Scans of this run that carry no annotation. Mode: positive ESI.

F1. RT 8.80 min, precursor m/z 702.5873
BEGIN PEAKS
702.588 = 0.072
339.289 = 0.069
321.241 = 0.230
307.263 = 0.111
306.254 = 0.189
305.247 = 1.000
277.217 = 0.083
261.219 = 0.166
243.211 = 0.080
239.166 = 0.344
199.135 = 0.479
184.075 = 0.876
163.150 = 0.080
107.092 = 0.066
END PEAKS

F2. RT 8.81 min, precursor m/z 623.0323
BEGIN PEAKS
623.033 = 0.994
558.016 = 0.351
541.007 = 0.137
540.006 = 1.000
477.988 = 0.368
475.993 = 0.233
457.983 = 0.073
455.987 = 0.218
415.972 = 0.133
413.976 = 0.181
393.970 = 0.232
351.960 = 0.096
331.954 = 0.133
289.944 = 0.080
END PEAKS

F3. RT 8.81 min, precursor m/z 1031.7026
BEGIN PEAKS
1031.706 = 0.974
945.620 = 0.281
944.619 = 0.667
943.612 = 1.000
871.596 = 0.164
853.585 = 0.114
783.506 = 0.132
755.481 = 0.114
717.450 = 0.130
699.458 = 0.160
643.370 = 0.128
629.369 = 0.271
557.347 = 0.121
335.216 = 0.136
END PEAKS

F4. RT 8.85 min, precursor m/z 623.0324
BEGIN PEAKS
623.033 = 1.000
620.706 = 0.071
558.015 = 0.324
541.012 = 0.092
540.007 = 0.877
477.990 = 0.389
475.992 = 0.233
457.982 = 0.061
455.986 = 0.176
415.971 = 0.118
413.975 = 0.107
393.970 = 0.199
331.955 = 0.084
289.942 = 0.064
END PEAKS

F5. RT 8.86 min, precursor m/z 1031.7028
BEGIN PEAKS
1031.702 = 1.000
944.618 = 0.214
943.617 = 0.424
903.585 = 0.283
901.563 = 0.172
871.588 = 0.168
813.472 = 0.189
755.468 = 0.251
741.454 = 0.273
723.440 = 0.172
629.363 = 0.335
603.354 = 0.212
589.336 = 0.313
573.344 = 0.175
END PEAKS

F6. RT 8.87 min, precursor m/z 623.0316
BEGIN PEAKS
623.033 = 1.000
620.495 = 0.108
619.488 = 0.109
558.015 = 0.316
541.009 = 0.122
540.005 = 0.992
477.988 = 0.385
475.992 = 0.217
455.986 = 0.211
415.972 = 0.159
413.975 = 0.146
393.970 = 0.233
351.958 = 0.077
331.953 = 0.126
END PEAKS

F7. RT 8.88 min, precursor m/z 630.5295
BEGIN PEAKS
507.365 = 0.419
321.242 = 0.202
306.252 = 0.205
305.246 = 0.923
262.224 = 0.094
261.221 = 0.450
243.211 = 0.360
239.165 = 0.259
211.135 = 0.121
200.138 = 0.138
199.135 = 1.000
177.166 = 0.133
163.151 = 0.198
149.135 = 0.161
END PEAKS

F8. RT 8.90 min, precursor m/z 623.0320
BEGIN PEAKS
623.030 = 0.879
621.498 = 0.237
620.492 = 0.768
619.488 = 0.683
558.016 = 0.303
541.009 = 0.120
540.005 = 1.000
477.989 = 0.365
475.993 = 0.198
455.985 = 0.202
415.972 = 0.143
413.977 = 0.134
393.970 = 0.186
331.953 = 0.133
END PEAKS

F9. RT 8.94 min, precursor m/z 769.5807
BEGIN PEAKS
769.581 = 1.000
751.569 = 0.113
641.447 = 0.115
640.446 = 0.341
639.444 = 0.942
555.388 = 0.131
541.369 = 0.117
527.354 = 0.319
345.151 = 0.535
329.155 = 0.141
301.127 = 0.108
285.131 = 0.106
241.104 = 0.111
184.075 = 0.573
END PEAKS

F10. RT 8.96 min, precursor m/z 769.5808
BEGIN PEAKS
769.582 = 0.414
751.572 = 0.043
641.452 = 0.081
640.447 = 0.382
639.444 = 1.000
527.354 = 0.044
345.154 = 0.044
184.074 = 0.181
END PEAKS

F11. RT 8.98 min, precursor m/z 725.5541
BEGIN PEAKS
725.555 = 0.712
596.420 = 0.174
595.419 = 0.447
553.408 = 0.167
511.362 = 0.170
497.344 = 0.151
483.329 = 0.427
411.309 = 0.151
339.250 = 0.147
337.274 = 0.205
301.126 = 1.000
241.105 = 0.139
198.088 = 0.149
197.081 = 0.177
END PEAKS

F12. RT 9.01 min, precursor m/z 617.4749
BEGIN PEAKS
617.475 = 1.000
615.463 = 0.010
558.016 = 0.008
540.006 = 0.022
477.989 = 0.011
455.978 = 0.007
449.280 = 0.008
393.965 = 0.007
337.231 = 0.006
207.101 = 0.026
END PEAKS

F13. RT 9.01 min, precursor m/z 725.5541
BEGIN PEAKS
725.554 = 0.262
707.544 = 0.035
597.424 = 0.067
596.421 = 0.348
595.418 = 1.000
483.329 = 0.034
339.289 = 0.043
337.272 = 0.062
END PEAKS

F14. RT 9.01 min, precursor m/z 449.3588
BEGIN PEAKS
449.359 = 1.000
447.294 = 0.026
447.241 = 0.013
445.987 = 0.012
328.348 = 0.018
255.299 = 0.015
255.134 = 0.012
242.281 = 0.012
200.235 = 0.033
164.113 = 0.015
153.059 = 0.014
141.094 = 0.012
137.098 = 0.012
111.085 = 0.013
END PEAKS

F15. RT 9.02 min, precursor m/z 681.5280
BEGIN PEAKS
681.528 = 0.567
663.515 = 0.123
509.382 = 0.158
467.332 = 0.165
453.318 = 0.169
440.305 = 0.132
439.303 = 0.576
341.193 = 0.131
323.254 = 0.133
257.100 = 1.000
228.096 = 0.156
198.087 = 0.143
197.080 = 0.194
184.073 = 0.114
END PEAKS

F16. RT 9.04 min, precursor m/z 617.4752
BEGIN PEAKS
617.474 = 1.000
558.018 = 0.009
540.004 = 0.030
477.985 = 0.009
475.993 = 0.007
471.331 = 0.016
455.984 = 0.007
449.292 = 0.009
429.315 = 0.007
393.969 = 0.006
207.100 = 0.013
END PEAKS

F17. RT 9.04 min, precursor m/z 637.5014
BEGIN PEAKS
637.499 = 0.346
619.490 = 0.148
547.395 = 0.079
536.399 = 0.349
535.396 = 1.000
507.361 = 0.066
465.354 = 0.104
451.338 = 0.072
437.322 = 0.066
396.279 = 0.080
395.275 = 0.406
323.255 = 0.078
213.074 = 0.379
184.070 = 0.061
END PEAKS

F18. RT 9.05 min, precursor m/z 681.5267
BEGIN PEAKS
681.527 = 0.179
663.514 = 0.038
553.397 = 0.056
552.395 = 0.310
551.391 = 1.000
439.300 = 0.038
257.100 = 0.031
END PEAKS

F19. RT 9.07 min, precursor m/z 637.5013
BEGIN PEAKS
637.502 = 0.361
619.492 = 0.148
465.355 = 0.170
437.321 = 0.101
423.307 = 0.147
409.292 = 0.179
396.279 = 0.140
395.276 = 0.713
323.255 = 0.166
213.074 = 1.000
184.072 = 0.146
169.049 = 0.135
154.063 = 0.105
153.055 = 0.115
END PEAKS

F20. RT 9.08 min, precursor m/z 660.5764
BEGIN PEAKS
658.534 = 0.688
657.532 = 1.000
657.476 = 0.126
552.338 = 0.090
550.376 = 0.109
323.256 = 0.107
308.268 = 0.141
307.262 = 0.508
263.237 = 0.121
245.229 = 0.087
200.138 = 0.121
199.134 = 0.875
161.132 = 0.094
109.107 = 0.113
END PEAKS

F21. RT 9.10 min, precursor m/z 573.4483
BEGIN PEAKS
573.447 = 1.000
571.464 = 0.005
427.301 = 0.009
405.262 = 0.009
319.226 = 0.007
317.215 = 0.005
277.222 = 0.006
END PEAKS

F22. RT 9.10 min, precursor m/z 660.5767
BEGIN PEAKS
658.538 = 0.939
657.526 = 1.000
645.507 = 0.072
552.359 = 0.112
495.270 = 0.076
491.367 = 0.065
440.219 = 0.064
323.254 = 0.122
308.267 = 0.204
307.263 = 0.736
277.219 = 0.089
263.238 = 0.117
245.226 = 0.114
199.134 = 0.452
END PEAKS

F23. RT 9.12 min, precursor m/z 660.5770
BEGIN PEAKS
660.582 = 0.077
658.532 = 0.686
657.528 = 1.000
657.469 = 0.088
575.434 = 0.090
552.362 = 0.154
323.256 = 0.086
308.265 = 0.164
307.264 = 0.836
263.233 = 0.090
199.134 = 0.562
195.126 = 0.109
185.116 = 0.086
95.091 = 0.116
END PEAKS

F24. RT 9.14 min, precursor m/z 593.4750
BEGIN PEAKS
593.476 = 0.369
575.464 = 0.268
491.371 = 0.119
451.339 = 0.200
421.327 = 0.239
393.298 = 0.151
379.284 = 0.116
365.265 = 0.209
352.254 = 0.199
351.250 = 1.000
295.188 = 0.158
279.231 = 0.121
277.217 = 0.098
169.049 = 0.812
END PEAKS

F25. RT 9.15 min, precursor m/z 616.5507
BEGIN PEAKS
614.507 = 0.273
613.502 = 0.297
469.346 = 0.060
337.230 = 0.154
323.261 = 0.059
309.202 = 0.136
307.261 = 0.157
215.087 = 0.070
200.137 = 0.052
199.134 = 0.208
194.122 = 0.091
193.122 = 0.644
178.092 = 0.089
177.090 = 1.000
END PEAKS

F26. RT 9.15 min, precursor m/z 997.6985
BEGIN PEAKS
997.696 = 0.707
910.609 = 0.557
909.607 = 1.000
891.599 = 0.322
822.528 = 0.362
821.516 = 0.679
757.480 = 0.371
739.473 = 0.459
727.479 = 0.340
725.492 = 0.435
669.398 = 0.428
645.399 = 0.352
597.370 = 0.448
335.216 = 0.627
END PEAKS

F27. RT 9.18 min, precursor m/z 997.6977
BEGIN PEAKS
997.700 = 0.547
911.620 = 0.267
910.608 = 0.494
909.617 = 0.637
891.594 = 0.284
869.579 = 0.336
822.518 = 0.285
821.523 = 0.368
782.487 = 0.497
781.490 = 1.000
763.476 = 0.332
669.398 = 0.477
629.370 = 0.344
335.216 = 0.250
END PEAKS

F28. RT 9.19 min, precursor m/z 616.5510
BEGIN PEAKS
614.505 = 0.458
613.496 = 0.419
323.256 = 0.299
308.266 = 0.185
307.261 = 1.000
263.238 = 0.163
255.227 = 0.200
245.225 = 0.231
243.157 = 0.173
223.061 = 0.186
199.135 = 0.975
193.121 = 0.200
177.090 = 0.473
169.052 = 0.273
END PEAKS

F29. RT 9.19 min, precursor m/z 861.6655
BEGIN PEAKS
861.667 = 1.000
858.718 = 0.008
857.694 = 0.012
603.543 = 0.011
601.517 = 0.007
505.309 = 0.006
504.306 = 0.008
503.309 = 0.009
423.275 = 0.008
383.240 = 0.006
185.136 = 0.006
177.114 = 0.018
134.093 = 0.009
133.088 = 0.032
END PEAKS

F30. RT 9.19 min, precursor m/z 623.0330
BEGIN PEAKS
623.033 = 0.972
621.505 = 0.826
620.495 = 0.079
558.016 = 0.328
541.008 = 0.143
540.005 = 1.000
477.988 = 0.393
475.993 = 0.257
455.988 = 0.184
415.969 = 0.139
413.975 = 0.129
393.969 = 0.213
351.958 = 0.091
331.953 = 0.119
END PEAKS

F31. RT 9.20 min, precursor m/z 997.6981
BEGIN PEAKS
997.702 = 0.918
910.612 = 0.465
909.611 = 0.802
870.578 = 0.415
869.581 = 0.644
851.557 = 0.483
782.490 = 0.488
781.488 = 0.783
757.484 = 0.708
740.487 = 0.406
699.443 = 0.451
669.401 = 0.581
629.369 = 1.000
445.253 = 0.488
END PEAKS

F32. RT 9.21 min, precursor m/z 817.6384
BEGIN PEAKS
817.637 = 1.000
814.685 = 0.005
813.679 = 0.006
460.284 = 0.012
459.281 = 0.007
133.089 = 0.018
END PEAKS

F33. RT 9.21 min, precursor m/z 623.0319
BEGIN PEAKS
623.031 = 1.000
621.504 = 0.538
620.704 = 0.116
620.493 = 0.133
558.018 = 0.296
541.008 = 0.105
540.006 = 0.993
477.989 = 0.385
475.992 = 0.165
455.987 = 0.161
415.972 = 0.143
413.976 = 0.118
393.970 = 0.234
331.954 = 0.111
END PEAKS

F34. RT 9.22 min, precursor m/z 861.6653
BEGIN PEAKS
861.669 = 1.000
859.593 = 0.045
858.618 = 0.048
603.541 = 0.076
601.513 = 0.049
589.557 = 0.037
575.421 = 0.036
545.254 = 0.035
327.230 = 0.048
277.209 = 0.041
177.111 = 0.036
134.092 = 0.050
133.085 = 0.051
117.096 = 0.036
END PEAKS

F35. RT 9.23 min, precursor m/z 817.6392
BEGIN PEAKS
817.638 = 1.000
814.686 = 0.006
813.683 = 0.007
460.281 = 0.006
459.278 = 0.008
177.116 = 0.009
133.090 = 0.016
END PEAKS

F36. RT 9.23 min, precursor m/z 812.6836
BEGIN PEAKS
812.683 = 0.270
460.281 = 0.192
459.278 = 0.752
415.252 = 0.099
371.225 = 0.080
327.200 = 0.059
283.171 = 0.065
239.147 = 0.065
221.138 = 0.149
184.073 = 0.055
178.118 = 0.075
177.114 = 0.674
175.097 = 0.046
133.089 = 1.000
END PEAKS

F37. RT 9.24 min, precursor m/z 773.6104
BEGIN PEAKS
773.612 = 1.000
416.256 = 0.006
415.256 = 0.010
184.076 = 0.022
177.114 = 0.007
133.092 = 0.009
END PEAKS

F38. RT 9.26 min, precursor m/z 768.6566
BEGIN PEAKS
768.655 = 0.366
416.255 = 0.214
415.253 = 1.000
371.226 = 0.102
327.202 = 0.113
283.176 = 0.066
265.162 = 0.053
239.151 = 0.061
221.140 = 0.181
184.076 = 0.139
177.114 = 0.748
134.093 = 0.059
133.089 = 0.941
131.073 = 0.050
END PEAKS

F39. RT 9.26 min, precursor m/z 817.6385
BEGIN PEAKS
817.639 = 1.000
815.575 = 0.010
813.694 = 0.009
567.417 = 0.014
460.277 = 0.013
459.275 = 0.019
277.213 = 0.015
184.072 = 0.011
177.111 = 0.019
173.125 = 0.008
151.119 = 0.009
134.095 = 0.009
133.088 = 0.023
95.088 = 0.009
END PEAKS

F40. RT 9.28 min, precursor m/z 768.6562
BEGIN PEAKS
768.656 = 0.370
416.254 = 0.178
415.253 = 1.000
371.227 = 0.143
327.200 = 0.093
283.178 = 0.061
239.150 = 0.068
221.140 = 0.196
195.123 = 0.049
184.075 = 0.137
178.117 = 0.062
177.114 = 0.670
134.092 = 0.070
133.089 = 0.945
END PEAKS

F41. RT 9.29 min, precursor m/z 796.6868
BEGIN PEAKS
796.684 = 1.000
794.582 = 0.089
416.248 = 0.091
415.250 = 0.560
371.224 = 0.163
327.199 = 0.099
241.215 = 0.379
221.140 = 0.182
184.073 = 0.107
178.118 = 0.082
177.113 = 0.593
175.096 = 0.082
133.090 = 0.762
131.074 = 0.093
END PEAKS

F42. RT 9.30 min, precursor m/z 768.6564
BEGIN PEAKS
768.658 = 0.292
416.255 = 0.136
415.252 = 0.885
371.227 = 0.237
327.202 = 0.108
308.149 = 0.049
283.176 = 0.082
265.163 = 0.046
239.152 = 0.074
221.140 = 0.184
184.075 = 0.147
177.114 = 0.636
134.093 = 0.075
133.089 = 1.000
END PEAKS

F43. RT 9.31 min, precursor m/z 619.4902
BEGIN PEAKS
619.489 = 1.000
558.016 = 0.259
541.005 = 0.066
540.006 = 0.855
477.987 = 0.316
475.994 = 0.168
455.986 = 0.158
415.971 = 0.106
413.977 = 0.098
393.971 = 0.148
353.957 = 0.055
351.960 = 0.064
331.950 = 0.084
289.944 = 0.068
END PEAKS

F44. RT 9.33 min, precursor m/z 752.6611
BEGIN PEAKS
752.660 = 1.000
750.522 = 0.062
749.525 = 0.068
372.234 = 0.115
371.225 = 0.746
327.200 = 0.112
294.136 = 0.119
283.177 = 0.052
241.219 = 0.085
239.151 = 0.056
221.140 = 0.132
195.125 = 0.063
177.115 = 0.446
133.089 = 0.478
END PEAKS

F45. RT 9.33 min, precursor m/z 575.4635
BEGIN PEAKS
575.464 = 1.000
573.513 = 0.010
573.451 = 0.050
327.374 = 0.006
318.209 = 0.007
317.211 = 0.054
277.218 = 0.014
270.320 = 0.006
268.301 = 0.008
267.271 = 0.007
252.241 = 0.007
207.107 = 0.007
177.129 = 0.007
161.136 = 0.007
END PEAKS

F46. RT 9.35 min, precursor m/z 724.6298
BEGIN PEAKS
724.630 = 0.242
372.231 = 0.181
371.227 = 1.000
327.200 = 0.160
308.150 = 0.043
283.176 = 0.101
265.164 = 0.034
239.149 = 0.070
221.139 = 0.123
195.125 = 0.039
178.118 = 0.071
177.114 = 0.550
134.094 = 0.067
133.089 = 0.828
END PEAKS

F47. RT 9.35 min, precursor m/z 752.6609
BEGIN PEAKS
752.660 = 1.000
749.494 = 0.050
372.229 = 0.108
371.227 = 0.589
327.200 = 0.117
294.133 = 0.044
283.175 = 0.096
250.145 = 0.076
241.219 = 0.231
239.151 = 0.063
221.137 = 0.060
178.119 = 0.052
177.114 = 0.383
133.089 = 0.543
END PEAKS

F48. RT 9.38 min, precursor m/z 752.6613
BEGIN PEAKS
752.663 = 0.621
750.533 = 0.256
749.522 = 0.253
371.232 = 0.539
337.276 = 0.175
327.208 = 0.166
250.144 = 0.107
241.215 = 1.000
221.142 = 0.319
208.135 = 0.106
184.078 = 0.104
177.114 = 0.755
161.133 = 0.111
133.090 = 0.555
END PEAKS

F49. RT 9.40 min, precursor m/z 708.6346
BEGIN PEAKS
708.638 = 1.000
706.520 = 0.027
328.204 = 0.141
327.201 = 0.870
283.172 = 0.076
241.218 = 0.113
239.149 = 0.080
221.138 = 0.035
195.124 = 0.046
184.076 = 0.029
178.116 = 0.045
177.114 = 0.183
134.095 = 0.029
133.089 = 0.416
END PEAKS

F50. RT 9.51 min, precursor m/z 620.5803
BEGIN PEAKS
620.583 = 0.336
558.019 = 0.267
540.006 = 1.000
491.370 = 0.219
477.988 = 0.373
475.992 = 0.232
455.983 = 0.198
415.972 = 0.129
413.974 = 0.113
393.974 = 0.168
283.175 = 0.197
239.150 = 0.621
177.115 = 0.174
133.090 = 0.378
END PEAKS

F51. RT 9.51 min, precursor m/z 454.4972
BEGIN PEAKS
452.519 = 0.152
301.329 = 0.164
300.325 = 1.000
282.314 = 0.045
END PEAKS

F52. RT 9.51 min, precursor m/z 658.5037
BEGIN PEAKS
658.501 = 1.000
656.490 = 0.232
655.537 = 0.051
655.499 = 0.051
547.382 = 0.071
546.376 = 0.240
545.358 = 0.053
544.374 = 0.043
432.239 = 0.087
325.276 = 0.135
322.124 = 0.058
209.082 = 0.048
207.063 = 0.049
203.079 = 0.043
END PEAKS

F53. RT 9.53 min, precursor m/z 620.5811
BEGIN PEAKS
620.583 = 0.396
558.016 = 0.179
540.007 = 0.488
491.370 = 0.068
477.991 = 0.220
475.991 = 0.137
455.988 = 0.097
415.971 = 0.095
393.971 = 0.096
240.153 = 0.071
239.149 = 1.000
195.124 = 0.071
177.115 = 0.157
133.090 = 0.238
END PEAKS

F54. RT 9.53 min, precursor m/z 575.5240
BEGIN PEAKS
573.452 = 0.065
240.152 = 0.155
239.148 = 1.000
221.140 = 0.033
195.125 = 0.179
177.115 = 0.166
151.099 = 0.108
134.094 = 0.068
133.090 = 0.570
END PEAKS

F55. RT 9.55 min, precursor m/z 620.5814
BEGIN PEAKS
620.582 = 0.400
558.016 = 0.100
540.006 = 0.323
477.991 = 0.125
475.992 = 0.084
455.988 = 0.069
415.970 = 0.064
393.972 = 0.089
331.954 = 0.053
240.153 = 0.131
239.150 = 1.000
195.124 = 0.065
177.114 = 0.094
133.089 = 0.267
END PEAKS

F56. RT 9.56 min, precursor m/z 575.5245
BEGIN PEAKS
240.154 = 0.095
239.150 = 1.000
195.124 = 0.183
178.115 = 0.035
177.114 = 0.205
151.100 = 0.106
133.090 = 0.618
107.078 = 0.031
END PEAKS

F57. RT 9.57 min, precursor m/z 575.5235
BEGIN PEAKS
317.207 = 0.033
241.219 = 0.046
240.152 = 0.114
239.149 = 1.000
195.125 = 0.255
177.115 = 0.211
151.099 = 0.152
134.091 = 0.033
133.090 = 0.518
END PEAKS

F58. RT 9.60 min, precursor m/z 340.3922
BEGIN PEAKS
340.393 = 1.000
322.349 = 0.009
284.045 = 0.007
280.266 = 0.006
257.152 = 0.007
183.114 = 0.006
163.125 = 0.007
156.140 = 0.007
97.102 = 0.010
END PEAKS

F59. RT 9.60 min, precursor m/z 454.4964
BEGIN PEAKS
452.515 = 0.147
301.329 = 0.172
300.325 = 1.000
282.314 = 0.058
END PEAKS

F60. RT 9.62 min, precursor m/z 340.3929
BEGIN PEAKS
340.391 = 1.000
338.337 = 0.016
323.348 = 0.007
205.032 = 0.009
107.096 = 0.012
98.105 = 0.010
END PEAKS

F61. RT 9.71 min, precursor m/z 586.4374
BEGIN PEAKS
586.439 = 0.062
583.485 = 0.039
531.382 = 0.127
530.376 = 0.299
476.319 = 0.071
475.314 = 0.289
474.312 = 1.000
419.253 = 0.161
418.249 = 0.422
362.187 = 0.183
306.128 = 0.056
283.262 = 0.033
END PEAKS

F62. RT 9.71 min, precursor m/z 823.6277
BEGIN PEAKS
823.629 = 1.000
820.685 = 0.006
309.270 = 0.010
308.265 = 0.046
307.263 = 0.044
270.247 = 0.009
269.248 = 0.051
133.089 = 0.005
END PEAKS

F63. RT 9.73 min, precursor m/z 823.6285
BEGIN PEAKS
823.629 = 1.000
309.269 = 0.008
308.267 = 0.042
307.262 = 0.048
270.249 = 0.007
269.248 = 0.051
END PEAKS

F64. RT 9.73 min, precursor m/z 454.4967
BEGIN PEAKS
452.517 = 0.160
301.329 = 0.198
300.325 = 1.000
282.315 = 0.044
END PEAKS

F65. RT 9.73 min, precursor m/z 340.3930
BEGIN PEAKS
340.393 = 1.000
338.339 = 0.020
154.087 = 0.013
142.161 = 0.011
133.111 = 0.012
107.085 = 0.010
END PEAKS

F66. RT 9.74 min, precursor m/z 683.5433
BEGIN PEAKS
683.543 = 1.000
681.569 = 0.014
681.539 = 0.011
643.397 = 0.008
455.337 = 0.008
429.328 = 0.009
313.273 = 0.007
256.233 = 0.015
255.233 = 0.020
195.145 = 0.008
193.119 = 0.009
133.091 = 0.015
97.071 = 0.007
95.091 = 0.007
END PEAKS

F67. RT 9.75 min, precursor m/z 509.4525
BEGIN PEAKS
509.452 = 1.000
356.387 = 0.005
341.266 = 0.015
END PEAKS

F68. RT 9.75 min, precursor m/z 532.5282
BEGIN PEAKS
530.571 = 0.040
529.534 = 0.045
284.330 = 0.423
283.324 = 0.048
282.307 = 0.055
241.219 = 0.081
195.126 = 0.099
177.123 = 0.036
153.101 = 0.048
152.101 = 0.072
151.100 = 1.000
133.089 = 0.155
110.075 = 0.039
104.065 = 0.035
END PEAKS

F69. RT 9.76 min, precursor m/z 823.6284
BEGIN PEAKS
823.628 = 1.000
739.513 = 0.021
639.466 = 0.026
601.414 = 0.020
529.392 = 0.020
511.393 = 0.022
340.394 = 0.078
309.261 = 0.029
308.264 = 0.032
307.262 = 0.031
270.251 = 0.096
269.247 = 0.417
177.119 = 0.040
133.093 = 0.041
END PEAKS

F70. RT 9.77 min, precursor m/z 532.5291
BEGIN PEAKS
532.523 = 0.097
426.804 = 0.032
296.331 = 0.041
284.332 = 0.125
282.271 = 0.032
195.121 = 0.051
152.102 = 0.077
151.100 = 1.000
133.092 = 0.130
107.075 = 0.039
99.110 = 0.032
END PEAKS

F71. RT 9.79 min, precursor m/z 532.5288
BEGIN PEAKS
532.534 = 0.114
284.335 = 0.160
152.103 = 0.069
151.099 = 1.000
133.091 = 0.102
107.075 = 0.045
END PEAKS

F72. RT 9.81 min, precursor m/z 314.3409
BEGIN PEAKS
314.340 = 0.136
283.318 = 0.211
282.314 = 1.000
244.264 = 0.032
226.252 = 0.104
212.240 = 0.043
170.192 = 0.052
156.177 = 0.037
END PEAKS

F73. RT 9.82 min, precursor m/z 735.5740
BEGIN PEAKS
735.574 = 1.000
308.267 = 0.020
307.265 = 0.015
270.250 = 0.007
269.248 = 0.033
184.077 = 0.010
END PEAKS

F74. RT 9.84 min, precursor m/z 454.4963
BEGIN PEAKS
452.517 = 0.184
301.328 = 0.183
300.325 = 1.000
282.314 = 0.062
END PEAKS

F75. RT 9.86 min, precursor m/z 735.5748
BEGIN PEAKS
735.574 = 1.000
308.267 = 0.018
307.261 = 0.015
270.252 = 0.007
269.248 = 0.040
184.075 = 0.013
END PEAKS

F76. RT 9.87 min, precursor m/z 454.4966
BEGIN PEAKS
452.515 = 0.196
301.329 = 0.182
300.325 = 1.000
282.313 = 0.047
END PEAKS

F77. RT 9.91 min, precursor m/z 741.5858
BEGIN PEAKS
741.585 = 1.000
739.490 = 0.084
738.622 = 0.010
604.538 = 0.021
603.532 = 0.118
601.508 = 0.010
599.493 = 0.011
433.305 = 0.010
339.287 = 0.018
270.250 = 0.055
269.245 = 0.034
265.253 = 0.014
247.240 = 0.014
164.011 = 0.010
END PEAKS

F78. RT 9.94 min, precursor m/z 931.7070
BEGIN PEAKS
931.708 = 1.000
928.760 = 0.008
927.761 = 0.013
915.548 = 0.005
605.237 = 0.022
545.215 = 0.007
285.272 = 0.009
284.266 = 0.055
283.264 = 0.081
133.089 = 0.006
END PEAKS

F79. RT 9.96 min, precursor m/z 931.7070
BEGIN PEAKS
931.709 = 1.000
928.750 = 0.009
927.768 = 0.010
605.246 = 0.010
285.269 = 0.007
284.266 = 0.059
283.262 = 0.092
177.111 = 0.005
END PEAKS

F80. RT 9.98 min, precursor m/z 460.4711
BEGIN PEAKS
414.385 = 0.061
413.265 = 0.044
375.410 = 0.062
284.337 = 0.047
269.250 = 0.101
212.231 = 0.043
119.089 = 0.053
111.122 = 0.065
108.074 = 0.044
107.075 = 1.000
107.055 = 0.090
END PEAKS

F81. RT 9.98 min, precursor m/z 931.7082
BEGIN PEAKS
931.708 = 1.000
927.727 = 0.015
916.529 = 0.015
717.529 = 0.011
693.292 = 0.014
655.237 = 0.021
636.261 = 0.015
635.279 = 0.019
466.433 = 0.015
391.753 = 0.012
285.264 = 0.016
284.270 = 0.097
283.263 = 0.134
133.087 = 0.011
END PEAKS

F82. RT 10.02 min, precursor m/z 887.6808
BEGIN PEAKS
887.681 = 1.000
885.652 = 0.011
285.272 = 0.011
284.266 = 0.041
283.263 = 0.068
283.022 = 0.008
END PEAKS

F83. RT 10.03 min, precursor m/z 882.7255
BEGIN PEAKS
882.727 = 0.055
284.265 = 0.151
283.263 = 1.000
177.112 = 0.046
133.089 = 0.062
END PEAKS

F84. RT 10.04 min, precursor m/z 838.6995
BEGIN PEAKS
838.698 = 0.048
284.266 = 0.198
283.263 = 1.000
133.090 = 0.037
END PEAKS

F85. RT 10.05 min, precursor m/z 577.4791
BEGIN PEAKS
577.481 = 1.000
575.410 = 0.040
326.382 = 0.025
324.355 = 0.029
323.330 = 0.014
300.325 = 0.024
298.320 = 0.012
296.334 = 0.020
282.254 = 0.012
270.311 = 0.017
267.271 = 0.016
239.240 = 0.014
135.123 = 0.013
109.105 = 0.016
END PEAKS

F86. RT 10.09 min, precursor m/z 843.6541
BEGIN PEAKS
843.655 = 1.000
285.267 = 0.011
284.266 = 0.042
283.262 = 0.055
END PEAKS

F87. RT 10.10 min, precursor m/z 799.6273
BEGIN PEAKS
799.627 = 1.000
285.268 = 0.008
284.265 = 0.030
283.263 = 0.036
END PEAKS

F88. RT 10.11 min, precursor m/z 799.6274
BEGIN PEAKS
799.626 = 1.000
285.270 = 0.008
284.266 = 0.029
283.262 = 0.034
END PEAKS

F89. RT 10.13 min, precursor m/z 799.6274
BEGIN PEAKS
799.627 = 1.000
285.269 = 0.006
284.266 = 0.023
283.263 = 0.030
END PEAKS

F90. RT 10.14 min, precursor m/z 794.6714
BEGIN PEAKS
794.674 = 0.041
284.266 = 0.181
283.263 = 1.000
END PEAKS

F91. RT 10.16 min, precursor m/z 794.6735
BEGIN PEAKS
794.674 = 0.033
284.265 = 0.162
283.263 = 1.000
133.091 = 0.040
END PEAKS

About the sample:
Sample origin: Trachymyrmex septentrionalis
Instrument: impact
This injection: extract: dichloromethane-methanol 2:1; treatment: Trichoderma sp. JKS1884
Title: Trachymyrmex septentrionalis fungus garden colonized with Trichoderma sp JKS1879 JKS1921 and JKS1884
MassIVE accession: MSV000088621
